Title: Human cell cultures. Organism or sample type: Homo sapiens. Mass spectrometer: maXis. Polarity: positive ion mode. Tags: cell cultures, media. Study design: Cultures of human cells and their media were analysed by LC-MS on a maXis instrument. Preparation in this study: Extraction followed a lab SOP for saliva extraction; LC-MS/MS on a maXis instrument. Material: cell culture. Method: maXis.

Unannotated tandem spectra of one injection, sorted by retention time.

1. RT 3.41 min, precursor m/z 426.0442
130.045:74 156.007:84 156.083:52 209.028:32 261.893:40 263.047:51 311.013:84 312.005:44 323.018:37 327.128:26 329.023:100 331.015:31 331.210:43 336.989:34 340.973:39 349.105:36 362.073:45 420.087:30

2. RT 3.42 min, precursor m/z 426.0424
116.033:18 123.110:24 156.005:15 158.006:24 251.000:11 256.963:13 269.018:20 275.058:16 311.027:45 312.021:21 329.025:54 378.114:9 384.002:14 399.787:9 410.342:11 423.217:10 424.379:9 426.044:100

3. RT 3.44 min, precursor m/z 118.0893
87.001:22 93.960:21 118.086:100

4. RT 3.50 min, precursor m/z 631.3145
86.100:29 193.960:19 220.078:14 260.111:100 263.136:17 296.773:11 334.841:15 441.961:14 443.025:15 467.238:20 491.529:24 532.841:13 544.744:14 550.948:14 572.082:8 589.120:19 597.796:11 631.310:96

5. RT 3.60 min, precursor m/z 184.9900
88.934:13 98.964:18 114.958:26 116.954:14 116.971:12 130.965:14 132.970:10 133.971:11 141.092:18 142.083:14 143.961:26 161.969:28 163.116:100 179.977:23 184.987:17

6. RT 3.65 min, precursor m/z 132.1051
86.100:30 132.102:100

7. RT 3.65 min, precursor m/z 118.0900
99.606:3 118.087:100

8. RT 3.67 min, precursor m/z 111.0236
79.020:100 81.938:71 87.008:80 97.008:80 99.014:72

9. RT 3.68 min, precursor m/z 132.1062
86.097:100 86.107:73 87.100:54 113.970:71

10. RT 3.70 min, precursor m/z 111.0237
87.005:100 96.010:14 97.036:31 99.016:72 106.017:56

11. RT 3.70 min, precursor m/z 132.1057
86.098:33 111.018:24 113.967:12 132.104:100

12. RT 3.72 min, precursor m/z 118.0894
87.018:14 99.949:36 118.088:100

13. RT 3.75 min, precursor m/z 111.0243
83.110:11 87.008:55 91.908:30 98.936:16 99.013:100 108.930:12

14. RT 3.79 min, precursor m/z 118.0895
106.040:23 108.960:10 118.091:100

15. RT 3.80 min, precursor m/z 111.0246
79.021:97 92.948:20 96.019:100 97.029:95 98.942:49 100.012:82 109.023:58 111.024:43

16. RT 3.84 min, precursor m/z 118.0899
109.521:100

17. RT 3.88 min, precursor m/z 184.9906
99.064:25 114.956:19 116.066:30 116.973:64 130.954:24 132.963:5 140.992:12 143.960:28 145.100:22 161.970:41 162.010:41 163.115:100 167.017:37 179.108:28 179.986:32

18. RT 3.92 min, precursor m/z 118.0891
117.071:11 118.088:100 118.109:9

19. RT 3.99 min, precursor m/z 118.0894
84.946:15 118.088:100

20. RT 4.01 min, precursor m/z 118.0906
96.012:28 118.088:100

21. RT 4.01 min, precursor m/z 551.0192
115.963:46 125.100:52 250.905:84 287.965:43 307.268:48 343.186:37 362.757:36 426.107:38 441.487:40 480.979:42 483.536:47 526.996:46 528.483:64 536.999:100 538.015:43 543.968:38 544.345:35 549.054:41

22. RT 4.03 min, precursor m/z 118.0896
99.511:20 118.088:100

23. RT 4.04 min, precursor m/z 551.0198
130.970:40 189.859:30 227.814:29 248.922:24 263.017:34 277.011:27 394.227:27 453.972:25 455.714:27 460.682:23 500.027:44 510.019:30 512.065:24 528.013:61 528.502:100 530.867:35 536.990:44 545.962:40

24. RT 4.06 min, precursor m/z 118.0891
117.975:20 118.086:100

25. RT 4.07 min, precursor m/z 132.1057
86.100:58 87.103:17 97.010:15 111.021:27 113.967:14 118.037:14 132.103:100

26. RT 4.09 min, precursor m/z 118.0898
91.810:4 99.948:13 118.088:100

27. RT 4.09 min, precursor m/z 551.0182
113.972:25 117.963:26 168.934:22 183.141:19 186.086:26 265.100:25 284.195:27 297.920:32 308.156:17 341.935:16 350.972:19 437.883:24 438.779:22 514.716:21 527.974:62 528.990:36 537.000:100 537.491:29

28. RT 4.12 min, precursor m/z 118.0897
117.940:13 118.086:100 118.132:16

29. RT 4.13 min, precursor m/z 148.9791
124.975:14 148.979:100

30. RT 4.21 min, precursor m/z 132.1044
86.096:36 90.947:15 91.009:25 92.088:5 110.013:9 132.101:100

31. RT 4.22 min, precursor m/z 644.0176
86.097:12 231.029:12 323.747:13 324.114:9 328.906:9 349.159:8 374.015:7 376.778:11 498.862:11 529.551:14 537.904:15 550.352:6 577.701:5 602.580:9 605.693:10 607.213:9 644.014:100

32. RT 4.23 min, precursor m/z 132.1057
85.971:24 86.099:22 101.016:32 112.026:26 113.964:42 132.103:100

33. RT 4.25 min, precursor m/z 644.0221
248.248:31 266.087:84 286.097:43 287.713:64 310.749:67 383.778:46 473.680:42 498.595:46 511.825:70 519.708:72 570.779:54 602.074:77 606.556:100 620.626:75 625.140:58

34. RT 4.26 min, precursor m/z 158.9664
114.129:91 140.959:18 141.956:100

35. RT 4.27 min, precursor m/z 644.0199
227.073:74 373.761:43 412.289:56 446.945:75 451.707:82 467.735:63 561.518:50 565.839:66 602.013:53 602.630:100 633.567:88

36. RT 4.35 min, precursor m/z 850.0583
109.129:15 229.102:16 230.153:16 246.917:22 248.926:19 283.074:18 323.255:16 336.193:15 352.190:16 400.187:16 446.468:24 616.263:15 668.632:16 693.328:15 776.019:16 807.993:100 809.001:36 828.031:20

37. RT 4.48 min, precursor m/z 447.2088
129.051:25 133.067:62 134.074:31 147.069:21 271.029:14 279.119:46 297.132:100 317.047:12 328.890:18 363.730:11 402.698:16 425.754:19 429.199:15

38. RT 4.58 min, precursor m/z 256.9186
103.078:29 113.957:27 174.859:31 189.957:42 194.869:23 196.863:9 198.097:24 215.892:37 225.886:27 228.895:42 232.990:29 233.902:100 233.926:52 234.947:29 235.890:43 244.929:21 248.891:29 253.910:62

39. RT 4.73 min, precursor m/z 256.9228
140.889:28 141.015:34 205.879:27 207.009:53 207.882:21 209.890:23 215.888:41 215.927:20 218.924:49 221.902:39 225.892:31 233.899:100 235.895:60 239.082:36 239.239:34 240.892:39 251.901:40 256.921:25

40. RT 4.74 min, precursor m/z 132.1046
86.098:77 99.947:8 111.020:43 120.031:25 132.103:100

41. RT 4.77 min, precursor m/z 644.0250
313.009:14 334.877:25 412.728:18 475.174:23 490.433:6 552.310:33 615.076:21 625.057:11 628.891:15 644.022:100

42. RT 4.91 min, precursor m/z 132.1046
86.100:24 91.032:15 101.899:6 103.056:3 106.012:9 111.026:25 112.018:13 114.956:6 115.963:12 117.962:9 120.029:12 132.103:100

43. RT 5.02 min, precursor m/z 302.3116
178.992:95 234.905:52 241.161:66 243.808:94 261.836:92 261.887:100 287.156:63 292.988:66 297.910:71

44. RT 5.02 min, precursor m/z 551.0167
157.103:23 245.944:26 267.171:18 379.021:15 412.689:16 431.945:20 469.680:23 484.995:15 497.490:24 508.989:19 522.694:26 526.957:29 526.990:16 527.988:100 537.016:17 538.497:19 539.494:30 548.503:31

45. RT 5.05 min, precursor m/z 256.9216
104.115:19 117.957:17 130.964:13 133.975:14 177.137:12 192.873:17 199.108:11 210.890:9 214.887:21 215.250:23 215.892:39 233.865:11 233.899:100 234.902:12 235.894:52 237.230:18 251.914:31 253.911:15

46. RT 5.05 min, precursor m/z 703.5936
184.071:100 185.074:6 206.162:9 211.970:6 236.830:5 264.266:5 315.123:11 365.721:7 381.996:7 422.658:7 596.689:4 636.850:7 644.034:7 650.977:5 678.193:11 679.910:6 683.952:8 693.728:5

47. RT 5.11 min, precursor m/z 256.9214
117.958:14 135.972:13 167.869:18 179.001:19 193.196:10 210.884:16 215.890:33 216.889:8 217.867:18 229.887:43 233.905:100 234.900:12 235.887:35 235.913:25 250.904:20 251.903:25 256.919:19

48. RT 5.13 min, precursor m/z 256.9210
115.965:58 176.858:30 196.885:24 210.928:24 210.973:32 211.133:3 215.887:27 217.884:11 224.919:21 233.901:100 234.900:27 235.872:21 235.895:20 246.901:17 251.911:85 252.903:12 253.853:18 256.917:14

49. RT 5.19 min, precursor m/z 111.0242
88.007:100 97.014:48 97.954:22 98.959:22 99.870:20 100.011:66 109.018:40

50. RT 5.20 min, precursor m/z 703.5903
167.071:6 184.073:100 186.081:4 244.132:3 348.728:4 359.861:3 455.303:4 456.798:3 469.195:4 493.777:4 503.288:3 504.960:4 612.564:4 636.180:4 653.765:4 659.581:4 662.056:5 668.919:4

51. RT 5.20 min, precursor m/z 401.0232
119.956:39 178.984:20 184.074:26 209.997:31 247.049:34 253.095:27 285.949:30 299.119:20 333.808:18 335.747:20 346.988:35 353.832:19 360.009:29 367.994:60 371.744:20 378.011:100 379.012:25 388.008:55

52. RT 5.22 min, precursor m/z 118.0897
117.694:12 118.067:22 118.088:100

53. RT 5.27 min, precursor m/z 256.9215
95.020:21 117.965:24 163.967:22 167.870:26 197.231:17 198.921:19 212.896:21 215.055:28 215.889:29 228.898:39 233.902:100 233.950:27 234.889:37 238.216:25 245.879:21 251.915:89 252.913:20 253.878:24

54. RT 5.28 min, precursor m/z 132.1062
86.097:22 114.952:17 118.962:14 132.105:100

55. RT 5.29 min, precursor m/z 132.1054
86.100:43 114.954:18 120.031:25 132.102:100

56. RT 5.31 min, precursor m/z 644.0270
86.098:50 249.130:88 252.118:67 337.245:99 359.203:71 372.132:66 384.948:59 454.817:69 516.192:100 554.945:36 555.174:19 576.678:70 589.821:94 594.981:24 602.918:76 604.957:17 605.690:63

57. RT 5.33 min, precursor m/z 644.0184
167.916:11 195.024:12 215.142:16 333.744:18 350.828:12 360.988:13 409.098:14 413.652:22 415.750:15 447.705:14 564.661:10 581.432:18 603.974:11 604.051:10 644.009:100

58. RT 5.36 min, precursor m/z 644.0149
95.048:21 211.868:10 264.072:23 285.929:30 315.234:22 329.936:17 499.664:21 528.293:26 544.463:21 580.044:16 591.475:22 594.649:11 598.589:12 600.948:17 618.027:10 619.844:18 641.021:25 644.006:100

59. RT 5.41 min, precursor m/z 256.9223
109.098:26 133.975:23 197.915:21 207.884:21 210.884:26 215.886:33 217.888:26 225.881:21 228.900:22 233.875:25 233.901:100 234.906:26 235.868:27 243.917:26 246.912:29 251.914:95 251.979:25 252.910:25

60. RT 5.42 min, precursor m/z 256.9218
115.958:11 133.974:11 165.016:14 174.970:19 177.163:16 215.891:22 217.864:11 228.106:16 233.902:100 233.937:13 234.900:13 235.878:20 239.150:17 244.894:12 251.876:14 251.911:67 252.911:16 255.112:10

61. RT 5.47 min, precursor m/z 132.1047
86.099:47 111.025:25 115.968:10 132.104:100

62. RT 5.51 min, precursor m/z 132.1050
86.099:100 98.009:26 98.960:25 100.018:26 111.027:20 113.968:20 115.974:28 128.962:24 132.107:63

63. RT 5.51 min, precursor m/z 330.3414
145.098:14 151.082:14 171.121:14 192.920:15 213.155:13 263.982:15 299.799:5 312.336:9 312.846:14 313.329:15 330.339:100

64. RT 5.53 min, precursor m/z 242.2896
147.863:18 159.933:100 198.190:64 200.988:61 226.111:80 238.921:60

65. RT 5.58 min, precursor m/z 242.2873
133.978:75 223.967:100

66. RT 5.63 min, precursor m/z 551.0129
115.965:30 117.958:33 223.014:31 281.903:23 312.192:26 345.022:23 366.722:24 380.998:16 431.760:28 450.471:18 468.420:25 509.683:20 509.946:39 512.702:17 528.006:31 528.991:36 536.996:100 539.989:27

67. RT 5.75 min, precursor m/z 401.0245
184.072:42 215.014:29 247.112:37 251.083:31 252.136:39 252.925:30 254.980:31 337.770:38 349.999:39 354.844:32 360.997:32 368.007:37 371.748:31 378.005:100 379.003:29 381.261:65 386.997:54 399.248:28

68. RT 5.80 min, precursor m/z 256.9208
113.061:33 116.955:12 147.064:12 198.104:24 211.128:16 212.876:20 215.884:33 215.922:18 226.885:22 228.888:19 230.894:14 231.848:13 233.903:100 234.895:24 235.896:13 251.772:10 251.910:23 254.914:19

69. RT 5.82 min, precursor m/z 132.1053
84.940:12 86.097:56 111.024:12 112.978:2 114.955:20 115.966:8 116.976:7 132.103:100

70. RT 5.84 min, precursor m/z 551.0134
117.959:26 132.111:17 258.898:20 263.084:18 269.946:23 319.220:23 321.932:24 328.744:21 371.719:19 507.396:19 523.063:19 527.997:100 528.507:22 529.496:24 530.704:19 537.008:27 539.502:19 540.478:30

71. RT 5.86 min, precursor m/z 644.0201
86.097:19 131.000:12 149.053:14 184.080:19 204.058:14 226.992:15 255.056:18 261.073:12 292.870:14 400.996:23 407.837:17 425.795:14 574.552:11 576.695:25 576.781:15 603.825:14 642.280:12 644.011:100

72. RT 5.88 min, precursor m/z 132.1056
86.099:96 111.025:22 113.020:24 113.966:15 115.960:26 116.978:15 132.105:100

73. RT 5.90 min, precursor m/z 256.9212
139.074:29 174.990:20 177.093:20 185.092:25 207.866:26 212.878:18 215.886:53 225.884:19 229.892:19 230.257:27 233.896:100 233.941:20 234.902:16 239.202:25 251.878:20 251.915:48 252.914:19 256.921:20

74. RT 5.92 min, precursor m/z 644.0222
183.174:19 285.813:16 304.066:15 332.759:24 339.738:18 365.920:16 450.262:27 464.928:19 475.654:18 483.678:19 493.756:27 515.560:11 534.825:13 561.031:21 574.184:18 601.585:19 601.924:24 644.019:100
